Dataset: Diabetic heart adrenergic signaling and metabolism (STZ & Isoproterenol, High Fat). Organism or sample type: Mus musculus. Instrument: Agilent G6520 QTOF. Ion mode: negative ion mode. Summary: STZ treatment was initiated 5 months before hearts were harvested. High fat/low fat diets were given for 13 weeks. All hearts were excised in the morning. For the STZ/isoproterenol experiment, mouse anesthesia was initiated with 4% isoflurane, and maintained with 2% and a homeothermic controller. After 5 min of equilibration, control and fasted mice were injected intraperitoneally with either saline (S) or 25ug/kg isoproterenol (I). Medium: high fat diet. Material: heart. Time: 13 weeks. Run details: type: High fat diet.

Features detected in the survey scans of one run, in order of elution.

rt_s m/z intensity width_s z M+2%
762 252.875 8.1e2 13 - -
763 230.900 1.2e3 40 - -
763 529.265 9.5e2 20 - -
763 398.775 8.6e2 49 - -
763 795.516 8.1e2 13 - -
764 132.931 3.1e3 116 - -
764 352.767 1.7e3 102 - -
764 360.778 8.6e2 12 - -
765 342.810 1.6e3 83 - -
766 334.808 1.2e3 28 - -
767 441.114 3.4e3 120 - -
767 515.259 9.0e2 48 - -
768 260.867 1.2e3 112 - -
769 432.714 1.7e3 12 - -
769 172.994 8.9e2 21 - -
770 310.781 3.5e3 81 - -
770 296.804 2.2e3 96 - -
770 312.778 2.2e3 90 - -
770 374.761 1.9e3 26 - -
770 180.942 1.2e3 73 - -
770 414.748 1.1e3 64 - -
770 490.675 9.9e2 67 - -
770 386.709 8.6e2 20 - -
770 318.845 8.5e2 72 - -
771 238.848 3.6e3 88 - -
771 306.761 8.1e2 22 - -
772 276.840 3.1e3 96 - -
772 358.783 2.5e3 90 - -
772 434.712 1.1e3 31 - -
772 489.250 9.0e2 6 - -
773 308.084 1.9e3 11 - -
773 790.503 1.4e3 11 - -
773 862.435 1.3e3 105 - -
773 134.928 9.2e2 31 - -
775 384.710 9.2e2 7 - -
776 426.699 1.0e3 76 - -
776 172.992 9.2e2 19 - -
777 222.873 1.8e3 9 - -
777 432.716 1.4e3 37 - -
777 370.736 1.4e3 78 - -
778 156.981 3.9e3 80 - -
778 374.758 2.0e3 49 - -
778 145.052 1.4e3 9 - -
778 248.962 9.7e2 33 - -
779 368.742 1.6e3 12 - -
779 270.836 1.3e3 26 - -
779 302.766 1.1e3 75 - -
779 529.269 9.7e2 41 - -
780 290.074 2.1e3 10 - -
780 748.496 1.1e3 42 - -
780 336.803 9.0e2 7 - -
781 191.057 9.2e2 29 - -
782 337.062 4.3e3 9 - -
782 195.040 2.6e3 13 - -
782 60.989 2.1e3 86 - -
782 489.252 1.1e3 24 1 -
782 506.650 8.6e2 47 - -
783 228.836 1.9e3 97 - -
783 188.894 1.9e3 54 - -
783 360.781 1.0e3 27 - -
783 256.223 8.9e2 51 - -
784 156.904 1.9e3 85 - -
784 350.771 1.7e3 80 - -
784 230.833 1.7e3 94 - -
784 448.693 1.1e3 48 - -
784 503.251 1.1e3 55 1 -
784 384.713 9.2e2 30 - -
785 294.807 4.2e3 107 - -
786 416.743 1.3e3 52 - -
786 247.029 1.1e3 21 - -
786 210.903 8.7e2 61 - -
787 304.765 1.1e3 29 - -
788 292.813 2.9e3 92 - -
788 196.913 1.5e3 63 - -
788 72.965 1.4e3 77 - -
788 366.744 1.4e3 50 - -
788 270.833 1.1e3 8 - -
789 116.957 2.0e3 51 - -
789 790.499 1.1e3 6 - -
789 336.799 9.8e2 14 - -
790 334.807 1.0e3 19 - -
791 212.863 1.5e3 98 - -
791 145.052 1.2e3 42 - -
791 248.963 9.4e2 10 - -
792 790.510 1.4e3 34 - -
792 172.996 9.8e2 26 - -
793 386.711 8.6e2 7 - -
793 845.534 8.1e2 13 - -
796 368.739 1.8e3 97 - -
796 419.049 1.0e3 9 - -
796 134.929 8.2e2 23 - -
797 117.011 1.6e3 11 - -
798 871.547 1.3e3 21 - -
798 247.029 8.9e2 48 - -
798 176.035 8.5e2 22 - -
799 270.837 1.2e3 22 - -
799 362.032 1.0e3 11 - -
800 116.028 1.7e3 7 - -
800 260.102 1.2e3 11 - -
800 405.140 1.2e3 22 - -
800 286.795 8.7e2 51 - -
801 416.740 9.8e2 18 - -
801 230.900 9.7e2 38 - -
802 487.261 1.5e3 58 - -
802 819.561 1.3e3 43 - -
803 515.261 8.8e2 27 - -
804 325.081 1.0e3 13 - -
804 821.544 8.5e2 21 - -
805 789.502 2.6e3 43 - -
805 517.256 8.4e2 13 - -
806 461.256 8.8e2 50 - -
806 280.223 8.8e2 41 - -
809 336.796 9.1e2 24 - -
809 354.761 8.5e2 11 - -
810 432.719 1.3e3 32 - -
811 489.255 9.6e2 34 - -
811 288.791 8.7e2 12 - -
813 214.859 9.2e2 22 - -
813 280.828 8.8e2 24 - -
814 304.765 1.0e3 23 - -
816 444.221 8.0e2 24 - -
817 136.927 1.1e3 34 - -
817 192.945 8.1e2 17 - -
818 470.237 1.1e3 91 - -
818 334.803 1.0e3 7 - -
818 370.739 9.9e2 15 - -
820 188.894 1.5e3 29 - -
824 196.912 1.1e3 14 - -
827 212.863 1.2e3 13 - -
827 176.035 8.1e2 19 - -
828 368.743 1.1e3 11 - -
829 333.046 2.0e3 10 - -
829 278.835 1.7e3 18 - -
829 204.964 1.1e3 11 - -
830 260.869 1.0e3 15 - -
831 247.034 9.8e2 17 - -
832 820.543 1.3e3 29 - -
833 188.892 1.1e3 9 - -
833 790.507 9.1e2 21 - -
834 443.110 1.2e3 8 - -
835 275.938 8.9e2 7 - -
835 172.996 8.7e2 17 - -
835 819.566 8.1e2 13 - -
836 291.911 2.3e3 8 - -
836 207.058 1.8e3 347 1 -
836 365.844 9.4e2 7 - -
836 283.899 8.6e2 7 - -
837 307.886 3.0e3 7 - -
837 245.905 1.9e3 9 - -
837 267.950 1.9e3 9 - -
837 251.975 1.7e3 8 - -
837 436.879 8.4e2 6 - -
838 243.908 4.4e3 9 - -
838 227.935 3.5e3 7 - -
838 189.978 1.6e3 10 - -
838 229.931 1.3e3 7 - -
839 71.009 4.3e3 9 - -
839 88.034 3.6e3 10 - -
839 324.992 3.4e3 6 - -
839 209.968 2.7e3 8 - -
839 346.972 2.0e3 7 - -
839 211.962 1.3e3 7 - -
840 531.976 9.2e2 5 - -
841 134.887 1.9e3 26 - -
841 525.971 1.8e3 5 - -
841 547.952 1.4e3 4 - -
841 488.014 9.8e2 6 - -
842 360.987 3.0e3 7 - -
842 323.032 1.6e3 8 1 -
842 509.994 1.4e3 7 - -
843 539.985 2.8e3 7 1 23
843 561.971 2.4e3 5 1 -
843 524.010 1.9e3 8 - -
843 545.991 1.3e3 7 - -
843 583.947 1.2e3 8 - -
846 265.993 1.9e3 10 - -
846 979.608 1.0e3 11 - -
846 544.032 8.8e2 8 - -
847 613.934 3.3e3 11 1 41
847 553.999 3.1e3 9 1 33
847 629.910 2.0e3 11 1 34
847 359.030 1.0e3 12 - -
848 597.962 2.4e3 10 1 -
848 538.024 1.8e3 10 - -
848 221.963 1.7e3 12 - -
848 480.881 1.2e3 15 - -
848 671.893 8.8e2 11 - -
848 581.983 8.6e2 6 - -
848 482.878 8.4e2 15 - -
849 203.993 4.5e3 16 - -
849 591.952 4.0e3 10 1 37
849 560.007 2.7e3 10 - -
849 448.935 1.3e3 12 - -
849 798.942 9.2e2 7 1 -
849 689.861 8.4e2 10 - -
850 219.967 4.0e3 16 - -
850 466.904 1.2e3 9 - -
850 782.965 1.1e3 10 - -
850 136.884 8.5e2 23 - -
850 430.966 8.4e2 9 - -
850 104.054 8.2e2 10 - -
851 437.058 2.1e3 42 1 -
851 205.990 1.6e3 12 - -
851 282.085 9.2e2 23 - -
851 289.953 8.6e2 13 - -
851 687.866 8.5e2 12 - -
852 223.983 3.6e3 16 - -
852 281.965 2.6e3 18 - -
852 259.919 2.4e3 19 - -
852 464.907 2.1e3 15 - -
852 169.021 1.9e3 15 - -
852 225.976 1.4e3 11 - -
853 243.946 1.9e3 12 - -
853 265.991 1.9e3 7 - -
853 208.009 1.1e3 10 - -
853 315.883 1.0e3 14 - -
853 313.886 9.6e2 10 - -
853 790.500 8.6e2 23 - -
853 446.940 8.5e2 15 - -
854 305.926 3.0e3 11 - -
854 297.912 1.3e3 10 - -
854 361.892 1.1e3 6 - -
854 379.866 9.7e2 9 - -
854 433.281 9.7e2 9 - -
854 299.911 9.2e2 9 - -
855 321.899 2.7e3 19 - -
855 377.864 8.1e2 10 - -
856 60.989 1.8e3 49 - -
858 172.993 9.4e2 11 - -
858 108.895 1.8e3 53 - -
858 72.965 1.3e3 46 - -
858 114.919 1.1e3 47 - -
859 204.902 2.6e3 77 - -
859 156.905 1.4e3 28 - -
859 358.785 1.1e3 31 - -
859 461.255 8.9e2 31 - -
860 294.808 2.1e3 43 - -
860 418.050 1.3e3 36 - -
862 154.934 3.2e3 24 - -
862 160.053 1.4e3 9 - -
862 442.116 8.3e2 42 - -
863 238.849 1.7e3 48 - -
863 110.892 1.5e3 55 - -
863 292.815 1.3e3 39 - -
863 145.088 8.1e2 54 - -
864 154.907 4.3e3 61 - -
865 310.779 1.1e3 18 - -
865 180.941 1.0e3 24 - -
865 443.113 9.8e2 21 - -
867 441.116 2.0e3 24 - -
867 278.835 1.3e3 71 - -
867 140.931 8.8e2 51 - -
867 509.061 8.7e2 11 - -
867 228.836 8.1e2 31 - -
868 276.840 1.9e3 52 - -
868 116.956 1.6e3 89 - -
869 487.081 3.6e3 10 1 -
869 525.040 2.3e3 9 1 -
869 523.059 1.7e3 10 - -
871 577.989 1.9e3 12 1 -
871 562.016 8.8e2 12 - -
872 222.874 1.2e3 32 - -
872 420.050 1.1e3 34 - -
872 232.913 1.0e3 11 - -
872 247.031 1.0e3 34 - -
872 820.540 8.3e2 38 - -
875 489.251 1.2e3 8 - -
876 260.867 9.5e2 25 - -
878 443.117 1.1e3 12 - -
878 180.944 8.3e2 9 - -
879 342.810 1.1e3 38 - -
880 437.056 1.2e3 26 - -
881 959.936 9.7e2 7 - -
881 868.557 8.1e2 8 - -
882 381.073 9.0e2 9 - -
882 894.557 8.5e2 40 - -
883 222.875 1.2e3 46 - -
883 145.051 9.2e2 16 - -
883 248.962 8.6e2 30 - -
885 443.111 1.0e3 10 - -
886 156.907 1.2e3 5 - -
886 358.781 9.2e2 14 - -
886 156.979 8.8e2 17 - -
888 441.114 1.9e3 134 1 -
888 210.988 1.0e3 11 - -
888 515.264 8.3e2 48 - -
888 260.869 8.2e2 30 - -
888 959.952 8.1e2 6 - -
890 232.912 9.5e2 14 - -
891 443.117 8.6e2 10 - -
893 461.256 9.0e2 11 - -
895 345.074 8.8e2 14 - -
896 489.260 1.2e3 10 - -
896 247.028 1.2e3 8 - -
897 447.253 9.6e2 24 - -
899 959.946 9.5e2 8 - -
900 180.942 8.1e2 29 - -
901 245.074 3.6e3 11 1 -
902 399.014 1.9e3 13 - -
903 176.035 9.1e2 65 - -
904 188.892 8.3e2 14 - -
908 154.934 3.3e3 38 - -
909 515.261 9.8e2 15 - -
909 274.037 8.8e2 15 - -
910 276.976 2.5e3 11 - -
910 261.006 1.2e3 10 - -
910 447.249 8.5e2 8 - -
911 260.871 8.5e2 11 - -
913 959.939 1.1e3 96 - -
913 249.018 8.8e2 14 - -
914 156.906 9.3e2 12 - -
917 488.257 8.8e2 28 - -
918 122.960 1.3e3 66 - -
919 443.112 1.0e3 39 - -
920 258.024 1.1e3 11 - -
920 276.841 1.1e3 19 - -
921 249.022 1.2e3 20 - -
923 198.942 1.2e3 56 - -
925 170.997 9.9e2 15 - -
925 515.264 9.8e2 11 - -
926 272.043 2.3e3 9 - -
926 447.254 9.8e2 31 - -
927 461.258 1.3e3 35 - -
928 289.101 2.4e3 10 1 -
929 154.929 3.3e3 10 - -
929 444.223 9.0e2 38 - -
930 467.015 1.9e3 11 - -
930 938.967 9.3e2 278 - -
931 482.989 2.6e3 11 1 13
932 983.964 1.9e3 334 - -
932 274.040 1.2e3 26 - -
934 387.105 8.8e2 6 - -
936 247.029 2.2e3 115 - -
937 470.237 1.5e3 119 - -
937 288.056 8.5e2 5 - -
938 388.116 9.1e2 20 - -
941 329.054 1.4e3 10 - -
941 488.265 1.3e3 7 - -
941 146.037 1.1e3 11 - -
942 461.253 1.3e3 20 - -
942 529.266 9.9e2 64 - -
942 443.115 8.5e2 19 - -
943 381.972 1.6e3 23 - -
944 182.048 3.5e3 19 - -
944 346.016 2.1e3 25 - -
944 78.954 1.9e3 16 - -
944 472.232 1.0e3 45 - -
944 501.244 9.1e2 59 - -
944 177.024 8.6e2 28 - -
944 173.948 8.5e2 55 - -
945 515.264 1.4e3 43 - -
945 244.048 1.2e3 19 - -
945 95.955 9.2e2 20 - -
945 419.938 8.3e2 19 - -
946 122.975 2.2e3 8 - -
946 309.065 1.3e3 24 - -
946 417.947 1.2e3 20 - -
946 249.022 1.2e3 27 - -
946 167.029 1.1e3 19 - -
946 347.073 8.4e2 49 - -
947 96.963 2.8e3 21 - -
947 401.974 1.7e3 25 - -
947 288.053 1.5e3 27 - -
947 218.024 9.0e2 17 - -
948 122.971 2.1e3 27 - -
948 254.062 1.4e3 27 - -
948 260.075 9.3e2 21 - -
948 210.077 9.2e2 19 - -
949 242.067 2.2e3 20 - -
949 143.037 2.1e3 26 - -
949 365.999 2.1e3 31 - -
949 116.954 1.3e3 88 - -
949 403.963 1.0e3 25 - -
949 145.051 8.1e2 5 - -
950 128.027 2.6e3 46 - -
950 325.010 1.7e3 60 - -
950 489.257 1.7e3 151 - -
950 228.088 1.3e3 21 - -
951 345.068 1.9e3 19 - -
951 329.055 1.3e3 12 - -
951 159.998 8.4e2 22 - -
952 345.020 1.9e3 20 - -
952 286.898 9.7e2 43 - -
952 174.945 8.4e2 28 - -
954 463.251 1.0e3 109 - -
955 136.884 8.4e2 18 - -
957 145.053 1.1e3 37 - -
961 488.258 9.7e2 39 - -
963 274.043 1.2e3 33 - -
965 487.263 2.7e3 149 - -
966 194.894 9.1e2 10 - -
967 233.910 8.5e2 8 - -
969 146.036 9.0e2 7 - -
969 346.013 8.2e2 11 - -
970 828.961 1.2e3 389 - -
974 345.066 1.8e3 6 - -
974 249.020 1.0e3 9 - -
975 503.255 1.1e3 95 - -
977 714.138 1.7e3 17 1 -
978 194.901 1.0e3 17 - -
